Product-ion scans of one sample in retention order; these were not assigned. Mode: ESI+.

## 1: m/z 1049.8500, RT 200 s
# low (up to 10%)
73.0283 / 87.0264 / 90.0094 / 105.0008 / 107.0152 / 117.0174 / 146.0151 / 161.0269 / 163.0221 / 176.9037 / 214.9845 / 331.2125 / 331.3998 / 653.5028 / 740.1790
# mid (10 to 40%)
89.0054 / 91.0017 / 115.0212 / 144.0193 / 145.0123 / 329.2139 / 330.2187
# high (over 40%)
143.0161

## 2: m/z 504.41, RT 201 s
# low (up to 10%)
57.0700 / 65.9110 / 105.0008 / 159.9432 / 161.0269 / 324.0845 / 397.7599 / 410.2980
# mid (10 to 40%)
89.0054 / 115.0215
# high (over 40%)
55.0184 / 143.0163

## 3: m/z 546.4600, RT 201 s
# low (up to 10%)
51.9574 / 74.0970 / 105.0376 / 115.0215 / 206.0160 / 247.9611 / 541.4050
# high (over 40%)
55.0183 / 89.0053 / 143.0160

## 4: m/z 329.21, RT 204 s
# low (up to 10%)
129.1364 / 222.0891 / 282.8073
# mid (10 to 40%)
89.0054 / 115.0214
# high (over 40%)
55.0181 / 98.9840 / 143.0163

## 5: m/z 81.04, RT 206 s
# low (up to 10%)
74.8978
# mid (10 to 40%)
53.9978
# high (over 40%)
54.0343

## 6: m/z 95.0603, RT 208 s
# low (up to 10%)
67.0294 / 71.0952 / 76.9545
# mid (10 to 40%)
95.0601
# high (over 40%)
53.9978 / 54.0343

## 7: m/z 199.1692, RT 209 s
# low (up to 10%)
51.0384 / 53.0023 / 59.9967 / 65.9481 / 71.0486 / 83.0858 / 158.1549 / 158.9274
# mid (10 to 40%)
55.0545
# high (over 40%)
69.0701 / 111.1165

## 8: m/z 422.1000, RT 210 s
# low (up to 10%)
140.0508 / 140.0618 / 149.0161 / 150.0462 / 152.0623 / 168.0576 / 173.0146 / 175.0307 / 189.0093 / 194.0598 / 195.0663 / 203.0255 / 227.0554 / 229.0283 / 261.0170 / 314.0583 / 339.6890 / 346.0841
# mid (10 to 40%)
126.0462 / 139.0535 / 166.0649 / 167.0721 / 376.0575 / 422.1021
# high (over 40%)
230.0374 / 258.0306 / 286.0278 / 318.0502

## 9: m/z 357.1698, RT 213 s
# low (up to 10%)
55.0547 / 67.0544 / 83.0492 / 93.0700 / 105.0703
# mid (10 to 40%)
65.0387 / 91.0543
# high (over 40%)
119.0497

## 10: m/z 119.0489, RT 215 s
# low (up to 10%)
56.3707 / 57.1802 / 70.7903 / 74.7314 / 81.2993 / 81.6151 / 92.6236
# mid (10 to 40%)
65.0387
# high (over 40%)
91.0543 / 119.0498

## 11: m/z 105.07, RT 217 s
# low (up to 10%)
95.0495
# mid (10 to 40%)
53.0389 / 79.0545 / 103.0546
# high (over 40%)
105.0702

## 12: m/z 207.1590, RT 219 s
# low (up to 10%)
64.0210 / 73.0650 / 76.0162 / 83.0600 / 83.0851 / 85.9711 / 105.0703 / 151.0959 / 153.8711 / 158.1568 / 166.0974
# mid (10 to 40%)
55.0543 / 57.0701 / 71.0492 / 91.0544 / 101.0964 / 119.0498 / 124.0867 / 133.0859 / 165.1131
# high (over 40%)
89.0596

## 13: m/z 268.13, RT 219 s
# low (up to 10%)
53.0389 / 57.0700 / 65.0387 / 66.0421 / 69.0335 / 116.9946 / 122.0677 / 130.0657
# mid (10 to 40%)
91.0543 / 92.0573 / 119.0499 / 120.0528
# high (over 40%)
98.9840

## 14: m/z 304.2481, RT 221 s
# low (up to 10%)
53.0024 / 55.0544 / 71.0492 / 83.0851 / 91.0543
# mid (10 to 40%)
199.1685
# high (over 40%)
69.0700 / 111.1164

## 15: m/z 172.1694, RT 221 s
# low (up to 10%)
53.0023 / 60.9963 / 62.9289 / 65.0850 / 67.0544 / 72.0805 / 74.0964 / 107.9506 / 126.1105 / 128.8738
# mid (10 to 40%)
57.0702 / 60.0445 / 116.1068 / 130.1590
# high (over 40%)
172.1693

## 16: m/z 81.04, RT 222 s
# low (up to 10%)
61.9023
# mid (10 to 40%)
53.9979
# high (over 40%)
54.0344

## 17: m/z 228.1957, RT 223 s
# low (up to 10%)
53.0389 / 57.0701 / 79.0539 / 91.0544 / 105.0335 / 109.0645 / 111.0809 / 111.1165 / 119.0856 / 123.0807 / 123.1170 / 133.1005 / 137.0960 / 147.1175 / 151.1488 / 211.1704 / 228.1957
# mid (10 to 40%)
69.0700 / 83.0860 / 93.0701 / 97.1011 / 193.1580
# high (over 40%)
55.0544 / 67.0545 / 81.0697 / 95.0856 / 109.1012 / 175.1492

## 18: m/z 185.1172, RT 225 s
# low (up to 10%)
53.0027 / 67.0539 / 111.0809 / 113.0602 / 115.1140
# mid (10 to 40%)
55.0547 / 83.0493
# high (over 40%)
111.0444

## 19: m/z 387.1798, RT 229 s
# low (up to 10%)
51.0232 / 53.0390 / 55.0179 / 65.0387 / 69.0335 / 81.0338 / 83.0493 / 85.0284 / 93.0701 / 95.0486 / 103.0547 / 111.0443 / 113.0590 / 129.0547
# mid (10 to 40%)
79.0545 / 91.0544 / 119.0497 / 121.0647
# high (over 40%)
105.0702

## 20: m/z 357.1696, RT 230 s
# low (up to 10%)
55.0547 / 67.0544 / 83.0492 / 93.0700 / 105.0703 / 109.0656
# mid (10 to 40%)
65.0387 / 91.0543
# high (over 40%)
119.0496

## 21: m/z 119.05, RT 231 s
# low (up to 10%)
82.9825
# mid (10 to 40%)
65.0387 / 119.0498
# high (over 40%)
91.0544

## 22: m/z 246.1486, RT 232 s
# low (up to 10%)
53.0389 / 55.0543 / 79.0032 / 158.0965 / 187.0602 / 204.0861
# mid (10 to 40%)
94.0651 / 146.0604 / 186.0901 / 204.1015 / 246.1490
# high (over 40%)
111.0442

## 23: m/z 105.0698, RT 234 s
# mid (10 to 40%)
53.0389 / 79.0545 / 103.0546
# high (over 40%)
105.0701

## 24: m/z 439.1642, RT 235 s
# low (up to 10%)
103.0546 / 124.0762 / 140.0493 / 153.0704 / 163.0535 / 169.0518 / 169.0643 / 177.0578 / 178.0649 / 178.0789 / 179.0726 / 191.0716 / 196.0753 / 258.1019 / 339.1611 / 375.1396 / 377.1252 / 385.1776
# mid (10 to 40%)
152.0620 / 165.0706 / 180.0809 / 190.0659 / 192.0675 / 192.0820 / 205.0764 / 206.0826 / 235.0961
# high (over 40%)
207.0911

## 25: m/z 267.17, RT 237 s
# low (up to 10%)
53.0389 / 57.0700 / 65.0387 / 67.0544 / 69.0336 / 93.0701 / 109.0645 / 116.9946 / 121.0645 / 137.0594 / 140.0116 / 155.0454
# mid (10 to 40%)
91.0544
# high (over 40%)
98.9839 / 119.0497

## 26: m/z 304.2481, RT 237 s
# low (up to 10%)
53.0023 / 71.0492 / 83.0858 / 185.1029
# mid (10 to 40%)
55.0547 / 199.1686
# high (over 40%)
69.0700 / 111.1164

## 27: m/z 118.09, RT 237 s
# low (up to 10%)
52.9128
# high (over 40%)
58.0655 / 59.0731

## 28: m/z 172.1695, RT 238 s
# low (up to 10%)
53.0023 / 53.9887 / 57.0702 / 62.9293 / 74.0964
# mid (10 to 40%)
60.0445 / 116.1068 / 130.1588
# high (over 40%)
172.1693

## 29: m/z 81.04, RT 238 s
# low (up to 10%)
76.0049
# mid (10 to 40%)
53.9978
# high (over 40%)
54.0343

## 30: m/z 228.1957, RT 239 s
# low (up to 10%)
53.0389 / 57.0700 / 58.0307 / 84.9810 / 85.9878 / 91.0543 / 93.0700 / 105.0702 / 107.0856 / 119.0855 / 133.1004 / 137.0959 / 147.1175 / 151.1488
# mid (10 to 40%)
69.0699 / 79.0538 / 83.0857 / 97.1011 / 109.1010 / 175.1493 / 193.1604
# high (over 40%)
55.0547 / 67.0545 / 81.0696 / 95.0856

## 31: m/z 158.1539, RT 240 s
# low (up to 10%)
53.0027 / 57.9704
# mid (10 to 40%)
57.0702
# high (over 40%)
102.0911 / 158.1531

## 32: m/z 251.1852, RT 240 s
# low (up to 10%)
51.9897 / 53.0027 / 55.0547 / 57.0337 / 67.0544 / 81.0696 / 85.0643 / 93.0700 / 95.0495 / 111.1131 / 113.0590 / 137.9771
# mid (10 to 40%)
91.0543 / 117.0907 / 119.0498
# high (over 40%)
59.0495

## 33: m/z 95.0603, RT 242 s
# low (up to 10%)
67.0544 / 68.0496
# mid (10 to 40%)
95.0600
# high (over 40%)
53.9978 / 54.0343

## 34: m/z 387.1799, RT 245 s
# low (up to 10%)
51.0231 / 53.0390 / 57.0337 / 65.0387 / 69.0336 / 77.0385 / 81.0338 / 83.0492 / 85.0286 / 93.0700 / 95.0488 / 103.0545 / 113.0601 / 129.0543
# mid (10 to 40%)
79.0539 / 91.0543 / 119.0497 / 121.0646
# high (over 40%)
105.0702

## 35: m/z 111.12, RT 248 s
# mid (10 to 40%)
55.0543 / 83.0600
# high (over 40%)
69.0701 / 70.0649

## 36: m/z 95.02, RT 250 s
# low (up to 10%)
67.0294
# high (over 40%)
53.9977 / 54.0343

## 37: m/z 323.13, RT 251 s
# low (up to 10%)
57.9838 / 169.8721 / 197.8794 / 210.8999
# mid (10 to 40%)
62.9294 / 299.8319
# high (over 40%)
187.8827 / 276.8137

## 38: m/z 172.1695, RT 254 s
# low (up to 10%)
50.9579 / 53.0023 / 55.0543 / 56.0745 / 61.0461 / 62.9289 / 67.0546 / 71.0492 / 74.0964 / 95.0856 / 107.9495 / 108.8606 / 109.1013
# mid (10 to 40%)
57.0702 / 60.0445 / 116.1068 / 130.1587
# high (over 40%)
172.1693

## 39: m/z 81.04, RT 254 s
# mid (10 to 40%)
53.9978
# high (over 40%)
54.0344

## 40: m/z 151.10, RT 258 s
# low (up to 10%)
113.8891 / 121.8455
# mid (10 to 40%)
89.0596
# high (over 40%)
64.9275 / 127.9955

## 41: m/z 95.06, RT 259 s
# low (up to 10%)
67.0294 / 68.0497 / 82.0653
# mid (10 to 40%)
95.0601
# high (over 40%)
53.9978 / 54.0343

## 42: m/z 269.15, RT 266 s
# low (up to 10%)
56.0497 / 79.0544 / 91.0543 / 98.9839 / 101.0713 / 105.0692 / 110.0597 / 148.9091 / 161.8439 / 209.1159 / 230.2030
# mid (10 to 40%)
55.0546 / 67.0545 / 81.0696 / 83.0599 / 123.0805 / 129.0654 / 140.1074 / 147.0768
# high (over 40%)
84.0445 / 95.0855 / 130.0500

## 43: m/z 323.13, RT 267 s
# low (up to 10%)
63.9428 / 115.1197 / 140.1514 / 140.9416 / 140.9543 / 141.1259 / 169.8719 / 210.8997
# mid (10 to 40%)
62.9293 / 299.8330
# high (over 40%)
187.8824 / 276.8141

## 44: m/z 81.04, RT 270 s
# low (up to 10%)
52.9193 / 55.9266 / 58.9475
# mid (10 to 40%)
53.9978
# high (over 40%)
54.0343

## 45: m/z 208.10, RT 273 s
# low (up to 10%)
59.0494 / 65.0387 / 89.0596 / 101.0598 / 103.0546 / 105.0702 / 149.0713 / 166.0872
# mid (10 to 40%)
90.0549 / 120.0815
# high (over 40%)
91.0544

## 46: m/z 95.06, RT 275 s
# low (up to 10%)
67.0289 / 67.0539 / 73.0182 / 90.0807
# mid (10 to 40%)
95.0598
# high (over 40%)
53.9978 / 54.0343

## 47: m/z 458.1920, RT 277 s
# low (up to 10%)
53.0389 / 70.0649 / 91.0543 / 115.0542 / 126.0554 / 129.0696 / 141.0703 / 144.0799 / 156.0815 / 167.0721 / 182.0852 / 183.0680 / 195.0662 / 196.0753 / 209.0700 / 223.0844 / 235.0862 / 236.0945 / 239.1167 / 251.1168 / 280.1467
# mid (10 to 40%)
72.0806 / 166.0652 / 210.0797 / 225.1015
# high (over 40%)
211.0857 / 282.1586 / 458.1927

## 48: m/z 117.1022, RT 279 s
# low (up to 10%)
66.9286 / 90.9243 / 113.1377
# mid (10 to 40%)
59.0494 / 117.1027
# high (over 40%)
72.0445 / 74.0965 / 100.0754

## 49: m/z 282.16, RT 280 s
# low (up to 10%)
80.0648 / 84.0444 / 91.0543 / 100.0736 / 115.0542 / 117.0702 / 130.0502 / 167.0722 / 168.0804 / 170.0969 / 180.0814 / 193.0764 / 207.0916 / 208.0987 / 211.0859 / 221.1067 / 223.1256 / 233.1058 / 238.1344 / 270.3135
# mid (10 to 40%)
70.0654 / 194.0845 / 264.1487 / 282.1584
# high (over 40%)
195.0916

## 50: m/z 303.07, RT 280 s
# low (up to 10%)
60.0810 / 65.0253 / 71.0856 / 244.1649
# mid (10 to 40%)
86.0315
# high (over 40%)
85.0285

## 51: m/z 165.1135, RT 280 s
# low (up to 10%)
55.0400 / 59.0494 / 81.0516 / 83.0607 / 90.0321 / 96.1086 / 101.0251 / 119.0362 / 125.0096
# mid (10 to 40%)
66.0340 / 165.1132
# high (over 40%)
107.0603 / 124.0866 / 148.0865

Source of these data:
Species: Homo sapiens
MS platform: Q Exactive
Study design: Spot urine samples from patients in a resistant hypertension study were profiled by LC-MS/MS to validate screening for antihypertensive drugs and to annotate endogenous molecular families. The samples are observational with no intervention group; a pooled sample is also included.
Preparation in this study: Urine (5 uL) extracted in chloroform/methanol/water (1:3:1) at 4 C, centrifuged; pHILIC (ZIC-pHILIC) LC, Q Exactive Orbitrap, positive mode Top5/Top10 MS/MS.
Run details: clinical group: resistant hypertension patients; material: urine; extract: chloroform/methanol/water (1:3:1); smoking: NonSmoker; method: pHILIC, Q Exactive, positive mode MS/MS
Title: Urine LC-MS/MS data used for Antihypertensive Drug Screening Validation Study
